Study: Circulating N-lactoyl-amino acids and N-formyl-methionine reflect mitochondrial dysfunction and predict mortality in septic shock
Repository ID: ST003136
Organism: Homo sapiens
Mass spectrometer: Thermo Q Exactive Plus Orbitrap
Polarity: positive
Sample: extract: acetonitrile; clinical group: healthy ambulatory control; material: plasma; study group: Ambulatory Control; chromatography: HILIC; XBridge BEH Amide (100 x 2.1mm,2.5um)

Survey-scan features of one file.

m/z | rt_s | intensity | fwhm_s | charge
516.249 | 150 | 6.2e4 | 11 | -
96.044 | 154 | 8.5e5 | 13 | 1
302.232 | 154 | 6.2e5 | 23 | -
312.217 | 154 | 5.6e5 | 23 | 1
167.079 | 154 | 6.2e4 | 9 | -
330.227 | 154 | 5.7e4 | 25 | -
550.290 | 154 | 3.4e4 | 34 | -
303.105 | 154 | 3.1e4 | 10 | -
121.072 | 155 | 6.4e5 | 10 | 1
211.020 | 155 | 2.9e4 | 10 | -
102.066 | 156 | 3.4e5 | 13 | -
154.086 | 156 | 6.6e4 | 13 | -
140.068 | 156 | 5.5e4 | 19 | -
271.999 | 158 | 3.4e4 | 13 | -
234.043 | 159 | 6.3e5 | 14 | 1
256.025 | 159 | 1.5e5 | 14 | -
237.038 | 159 | 1.4e5 | 13 | 1
137.060 | 159 | 1.0e5 | 14 | -
191.017 | 159 | 9.8e4 | 10 | -
188.014 | 159 | 6.7e4 | 11 | -
217.016 | 159 | 4.5e4 | 13 | -
488.277 | 159 | 3.9e4 | 34 | 1
86.060 | 160 | 4.8e5 | 14 | 1
221.064 | 160 | 4.2e5 | 13 | 1
150.058 | 160 | 3.5e5 | 11 | -
118.123 | 160 | 2.5e5 | 44 | -
171.088 | 160 | 2.5e5 | 13 | 1
300.217 | 160 | 1.6e5 | 24 | -
85.028 | 160 | 6.8e4 | 6 | -
113.071 | 160 | 6.7e4 | 18 | -
278.007 | 160 | 6.1e4 | 13 | -
208.111 | 160 | 5.5e4 | 11 | -
90.037 | 160 | 3.7e4 | 14 | -
289.252 | 160 | 3.3e4 | 41 | -
140.082 | 160 | 3.0e4 | 28 | -
116.071 | 162 | 4.1e5 | 14 | 1
167.093 | 162 | 1.5e5 | 14 | 1
267.077 | 162 | 6.6e4 | 11 | -
105.037 | 162 | 6.1e4 | 14 | -
243.046 | 162 | 3.7e4 | 11 | -
